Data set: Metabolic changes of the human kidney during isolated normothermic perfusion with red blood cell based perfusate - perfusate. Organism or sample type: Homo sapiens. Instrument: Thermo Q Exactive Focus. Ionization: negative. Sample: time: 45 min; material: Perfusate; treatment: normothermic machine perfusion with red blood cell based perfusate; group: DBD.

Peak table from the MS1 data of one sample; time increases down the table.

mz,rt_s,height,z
96.995,697,4.1e4,-
370.910,697,2.6e5,-
76.979,697,4.2e4,-
245.015,697,4.1e4,-
154.014,697,3.7e4,-
156.012,697,3.5e4,-
123.902,698,9.6e4,-
252.944,698,3.8e4,-
115.003,698,8.3e4,-
270.908,698,1.4e5,-
354.914,698,4.2e4,-
470.879,699,8.8e4,-
171.139,699,8.0e4,-
174.902,699,6.9e4,-
111.000,699,6.0e4,-
236.971,699,5.6e4,-
154.966,699,5.4e4,-
85.029,700,1.1e5,-
118.998,700,9.7e4,-
78.956,700,1.6e5,-
384.993,700,9.1e4,-
446.027,700,8.9e4,-
560.019,700,8.1e4,-
434.986,701,2.1e5,-
176.655,701,1.2e5,-
212.912,701,1.1e5,-
201.026,701,2.1e5,-
133.014,702,3.0e5,-
439.086,702,1.3e5,-
663.853,702,2.3e5,-
709.029,702,1.2e5,-
203.914,702,3.1e5,-
274.937,702,1.6e5,-
839.813,702,1.5e5,-
403.832,702,1.4e5,-
294.890,702,1.3e5,-
388.877,702,1.1e5,-
889.795,702,9.7e4,-
76.979,703,3.2e5,-
624.859,703,2.9e5,-
272.887,703,1.5e5,-
450.901,703,1.0e5,-
209.030,703,2.2e5,-
467.047,703,1.6e5,-
202.987,703,1.6e5,-
975.297,704,3.1e5,-
194.029,704,2.3e5,-
154.062,704,1.6e5,-
713.836,704,3.2e5,-
394.836,704,2.7e5,-
450.845,704,1.5e5,-
813.964,704,1.2e5,-
184.985,704,2.8e5,-
751.832,704,2.0e5,-
537.871,704,1.4e5,-
86.974,704,2.3e5,-
907.852,705,2.1e5,-
802.798,705,1.4e5,-
643.410,705,2.7e5,-
819.870,705,2.3e5,-
791.827,705,2.9e5,-
388.867,705,1.5e5,-
329.029,705,1.5e5,-
163.024,705,1.2e5,-
393.877,706,2.3e5,-
640.002,706,1.9e5,-
879.307,706,1.9e5,-
731.892,706,1.7e5,-
642.824,706,1.5e5,2
554.843,706,3.2e5,2
205.035,706,2.5e5,-
70.419,706,1.4e5,-
272.887,706,1.2e5,-
703.347,707,2.8e5,-
801.815,707,2.4e5,-
445.034,707,2.2e5,-
93.981,707,1.4e5,-
76.978,707,1.3e5,-
79.966,707,9.5e4,-
791.327,707,2.8e5,-
625.855,707,2.6e5,-
724.827,707,2.3e5,-
935.890,707,1.8e5,-
534.870,707,1.8e5,-
731.304,707,1.1e5,-
467.362,708,1.9e5,-
354.928,708,1.3e5,-
759.934,708,2.8e5,-
889.794,708,2.2e5,-
177.964,708,2.2e5,-
1001.783,708,1.3e5,-
88.040,708,8.4e4,-
194.029,708,1.9e5,-
366.982,708,1.8e5,-
111.009,708,1.5e5,-
173.282,709,2.6e5,-
626.837,709,2.0e5,-
714.817,709,1.2e5,-
450.875,709,3.4e5,-
121.039,709,2.2e5,-
548.844,709,2.2e5,-
570.800,709,1.4e5,-
446.027,709,1.3e5,-
426.021,709,3.0e5,-
568.839,709,2.0e5,-
412.847,709,1.4e5,-
130.087,709,1.0e5,-
995.328,709,3.0e5,-
199.957,709,2.7e5,-
538.858,709,1.6e5,-
974.274,709,1.5e5,-
636.821,709,1.3e5,-
76.979,710,2.5e5,-
123.022,710,1.2e5,-
177.040,710,1.8e5,-
388.877,710,1.5e5,-
394.872,710,1.0e5,-
357.910,711,2.2e5,-
403.832,711,1.9e5,-
584.799,711,1.5e5,-
186.929,711,2.5e5,-
79.966,711,1.1e5,-
201.412,712,3.0e5,-
731.893,712,2.0e5,-
193.025,712,1.6e5,-
272.887,712,1.6e5,-
313.355,712,1.1e5,-
714.818,712,1.0e5,-
284.267,713,1.3e5,-
446.027,713,1.3e5,-
636.823,713,1.2e5,-
116.071,713,8.3e4,-
195.935,713,2.4e5,-
496.026,713,1.6e5,-
268.938,713,1.2e5,-
329.029,713,1.1e5,-
166.975,714,3.2e5,-
123.022,714,1.0e5,-
348.865,714,9.8e4,-
535.072,714,9.3e4,-
162.893,714,1.8e5,-
159.893,714,1.5e5,-
180.900,714,1.4e5,-
85.029,714,1.0e5,-
131.071,714,8.9e4,-
123.056,714,5.5e4,-
135.971,714,1.9e5,-
176.656,714,1.8e5,-
173.282,714,1.7e5,-
175.005,715,2.0e5,-
161.045,715,1.2e5,-
348.816,715,9.3e4,-
626.837,715,8.5e4,-
839.814,715,8.2e4,-
90.028,715,7.4e4,-
172.901,715,1.4e5,-
128.035,715,1.7e5,-
201.026,715,1.4e5,-
294.915,715,8.4e4,-
378.912,715,8.0e4,-
196.914,715,2.0e5,-
165.951,715,1.6e5,-
359.109,715,6.3e4,-
164.011,716,9.2e4,-
302.836,716,7.3e4,-
287.081,717,1.7e5,-
209.030,717,1.1e5,-
217.002,717,1.0e5,-
902.749,717,6.8e4,-
194.409,717,1.2e5,-
270.908,717,1.2e5,-
466.862,717,1.0e5,-
450.845,717,1.0e5,-
176.656,717,1.0e5,-
518.901,717,8.3e4,-
349.098,717,6.5e4,-
176.182,717,9.9e4,-
173.282,718,1.1e5,-
177.964,718,9.0e4,-
119.069,718,6.1e4,-
465.041,718,5.5e4,-
174.899,718,1.8e5,-
101.061,718,8.1e4,-
136.991,718,6.0e4,-
625.855,718,5.3e4,-
174.906,719,1.8e5,-
168.050,719,9.0e4,-
366.044,719,8.0e4,-
116.071,719,7.0e4,-
585.972,719,5.8e4,-
601.983,719,5.6e4,-
446.026,719,9.5e4,-
156.893,719,1.8e5,-
294.998,719,1.0e5,-
349.099,719,8.0e4,-
966.784,719,7.4e4,-
149.071,719,7.4e4,-
436.884,719,6.6e4,-
101.024,720,1.1e5,-
171.139,720,1.1e5,-
